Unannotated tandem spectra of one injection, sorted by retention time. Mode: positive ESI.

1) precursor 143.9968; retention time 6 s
78.997 2
83.930 2
84.938 2
84.960 100
97.008 10
102.013 2
102.948 5
102.970 20
120.024 33
120.981 4
121.966 10
122.019 34

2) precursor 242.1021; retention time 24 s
55.055 8
70.065 5
84.081 12
101.060 12
124.039 18
126.055 8
134.096 11
152.071 7
162.091 13
164.071 7
206.079 12
224.091 100
225.095 7
242.101 59

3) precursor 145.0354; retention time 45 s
62.929 3
72.081 2
78.997 2
84.960 25
97.008 6
98.096 2
103.054 11
121.966 17
122.019 100

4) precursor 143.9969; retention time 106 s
78.997 2
84.960 100
97.008 13
102.013 3
102.970 23
120.024 41
120.981 6
121.966 12
122.019 40

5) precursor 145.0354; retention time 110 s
84.960 16
97.008 7
102.970 3
104.009 2
117.069 2
118.065 2
121.966 20
122.019 100

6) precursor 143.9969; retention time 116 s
78.997 2
84.960 100
97.008 14
102.013 3
102.970 19
120.024 51
120.981 6
121.966 10
122.019 42

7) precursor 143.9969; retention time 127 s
62.930 3
78.997 7
84.960 100
97.008 21
102.013 7
102.964 3
102.970 17
120.024 62
120.981 3
121.027 3
121.966 21
122.019 58

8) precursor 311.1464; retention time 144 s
70.065 6
119.103 4
150.129 4
311.149 100

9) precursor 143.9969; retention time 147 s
62.930 6
78.998 6
84.960 100
97.008 22
102.013 7
102.970 14
103.054 2
120.024 68
120.981 3
121.966 31
122.019 64

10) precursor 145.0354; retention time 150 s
62.930 6
84.960 14
97.008 8
103.956 7
104.008 2
121.966 36
122.019 100

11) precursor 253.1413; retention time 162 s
120.081 3
133.032 4
149.071 4
157.991 2
167.084 2
213.044 3
231.055 3
232.123 3
239.105 11
242.037 3
253.141 100

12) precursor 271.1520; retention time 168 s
52.970 5
70.066 6
72.081 7
84.081 9
101.060 8
172.076 15
196.227 7
266.284 7
271.152 100

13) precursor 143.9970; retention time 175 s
62.929 7
78.997 3
79.018 2
84.960 100
86.096 2
97.008 29
102.013 7
102.970 17
103.956 4
120.024 82
120.981 3
121.966 48
122.019 70

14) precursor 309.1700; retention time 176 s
74.965 4
86.096 5
107.047 5
154.042 5
309.169 100

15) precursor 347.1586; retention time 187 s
80.058 4
91.109 4
136.062 4
148.937 4
204.064 43
347.158 100

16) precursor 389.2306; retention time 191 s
56.045 3
69.927 3
71.085 2
81.996 3
83.980 3
86.096 3
279.166 3
309.009 3
371.219 5
389.231 100

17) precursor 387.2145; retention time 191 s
63.079 2
84.081 3
116.886 4
159.871 3
387.213 100

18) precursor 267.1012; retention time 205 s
107.049 33
110.036 6
145.064 5
173.060 6
207.080 8
221.096 48
225.091 31
249.091 64
267.098 100

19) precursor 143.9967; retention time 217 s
60.958 4
62.930 15
78.997 4
79.018 10
84.960 80
97.008 24
102.013 3
102.970 11
103.054 4
103.955 9
120.024 64
120.981 3
121.966 63
122.019 100

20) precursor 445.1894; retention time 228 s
68.063 8
93.070 9
95.085 11
119.086 11
121.101 18
144.070 9
147.116 11
347.221 14
365.232 21
385.169 20
445.189 100

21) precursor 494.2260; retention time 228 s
98.916 3
146.057 5
147.065 10
149.027 2
190.047 3
191.055 3
202.084 100
325.152 11
338.168 3
369.143 6
494.225 56

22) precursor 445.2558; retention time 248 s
53.018 6
283.940 7
380.385 7
403.247 37
445.253 100

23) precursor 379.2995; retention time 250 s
81.070 13
84.081 10
93.070 10
107.086 9
109.101 10
145.101 15
157.101 13
171.118 11
183.117 12
209.133 10
211.148 16
225.163 9
251.180 16
379.299 100

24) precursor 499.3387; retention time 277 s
77.014 2
142.027 14
329.202 2
392.428 2
468.764 2
499.340 100

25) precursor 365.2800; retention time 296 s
126.053 69
174.113 6
240.232 14
262.214 55
307.271 57
365.277 100

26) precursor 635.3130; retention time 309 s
164.048 3
180.102 3
224.060 14
254.070 4
331.136 22
343.138 4
349.143 100
350.149 4
361.137 4
367.153 30
385.140 5
412.457 3
510.228 9
635.312 3

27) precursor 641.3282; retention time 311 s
60.950 3
145.064 4
212.066 23
224.066 100
242.062 4
245.952 4
315.167 9
337.150 57
349.149 16
636.119 5

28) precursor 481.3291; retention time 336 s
71.913 5
74.087 4
118.990 5
127.140 5
150.003 5
163.976 6
184.074 76
185.077 7
193.209 5
301.248 5
481.331 100

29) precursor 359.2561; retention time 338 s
65.930 4
81.070 6
95.086 5
97.057 5
107.086 6
109.101 6
122.105 5
134.104 5
147.117 5
179.896 5
277.807 5
359.256 100

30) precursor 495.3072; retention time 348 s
61.943 2
74.075 2
86.096 3
95.086 2
104.107 14
138.857 2
184.073 57
185.076 4
303.297 2
446.375 3
495.307 100

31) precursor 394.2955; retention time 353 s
81.070 9
95.085 12
96.044 100
119.085 7
121.101 8
149.133 8
159.117 6
280.194 6
394.292 70

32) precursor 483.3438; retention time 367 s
64.995 2
111.116 2
169.161 2
483.343 100

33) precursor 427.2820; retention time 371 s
81.070 9
95.086 7
107.085 8
109.101 10
121.101 8
133.102 7
149.096 7
149.133 10
159.116 7
161.133 10
173.133 8
175.148 10
420.795 8
427.281 100

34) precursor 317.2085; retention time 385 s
60.045 27
82.922 5
101.087 5
298.310 12
299.312 7
317.209 100

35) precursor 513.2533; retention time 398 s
124.937 6
187.836 4
198.974 100
211.256 3
225.984 3
289.129 3
421.209 49
422.211 4
513.256 12

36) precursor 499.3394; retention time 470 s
75.947 3
80.948 24
129.951 4
499.339 100

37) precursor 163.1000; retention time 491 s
72.937 21
90.948 4
105.033 8
113.964 61
121.076 2
121.101 3
121.957 3
122.071 9
123.079 5
131.974 22
146.072 2
147.091 2
154.992 3
163.098 100

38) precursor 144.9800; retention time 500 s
62.929 18
103.956 13
121.966 100
144.982 5

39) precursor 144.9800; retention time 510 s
62.929 19
103.956 13
120.965 2
121.966 100
144.982 5

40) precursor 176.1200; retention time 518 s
76.049 4
134.071 9
134.097 8
135.044 9
135.067 7
135.092 9
153.937 10
176.118 100

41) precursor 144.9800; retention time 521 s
62.929 18
103.956 14
121.966 100
144.982 4

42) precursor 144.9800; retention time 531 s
62.929 19
103.955 13
121.966 100
144.982 4

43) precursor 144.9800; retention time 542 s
62.929 18
103.956 13
120.965 3
121.966 100
144.982 4

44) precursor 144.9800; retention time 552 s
62.929 20
103.956 12
120.965 3
121.966 100
144.982 4

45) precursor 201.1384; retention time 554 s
52.063 3
201.139 100

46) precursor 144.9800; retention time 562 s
62.929 19
103.956 12
121.966 100
144.982 4

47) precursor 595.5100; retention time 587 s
82.918 3
309.326 27
310.307 74
310.362 4
311.313 100
312.316 17
327.337 20
328.339 29
341.163 4
577.469 4
595.511 42

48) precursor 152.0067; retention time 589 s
88.004 100
97.010 27
111.020 19
114.088 16
128.910 18
135.056 23

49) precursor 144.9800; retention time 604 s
62.930 22
103.956 13
121.966 100
144.983 4

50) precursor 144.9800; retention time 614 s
62.929 19
103.956 14
121.966 100
144.982 5

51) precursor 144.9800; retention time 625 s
62.929 17
103.956 10
121.966 100
144.981 5

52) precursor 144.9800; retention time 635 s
62.929 16
103.956 16
121.966 100
144.982 3

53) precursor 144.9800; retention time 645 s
62.930 19
103.956 14
121.966 100
144.982 3

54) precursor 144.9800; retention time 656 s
62.929 21
103.956 13
121.966 100
144.983 2

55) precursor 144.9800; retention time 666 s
62.929 19
103.956 14
121.966 100
144.982 6

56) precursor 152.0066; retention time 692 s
67.072 13
76.878 13
88.004 100
97.009 56

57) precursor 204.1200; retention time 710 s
72.937 8
90.948 3
112.967 11
113.964 100
122.071 8
130.977 4
131.974 38
154.990 9
162.102 3
163.098 5
186.103 2
187.099 4

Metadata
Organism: Rattus
Mass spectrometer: Q Exactive
Preparation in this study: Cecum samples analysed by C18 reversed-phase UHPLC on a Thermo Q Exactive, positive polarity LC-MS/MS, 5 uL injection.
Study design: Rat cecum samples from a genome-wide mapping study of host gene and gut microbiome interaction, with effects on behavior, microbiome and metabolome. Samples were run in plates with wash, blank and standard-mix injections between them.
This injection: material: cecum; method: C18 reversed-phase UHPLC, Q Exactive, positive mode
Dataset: SEED - Rat Cecum
Tags: SEED, CMI, rat, cecum
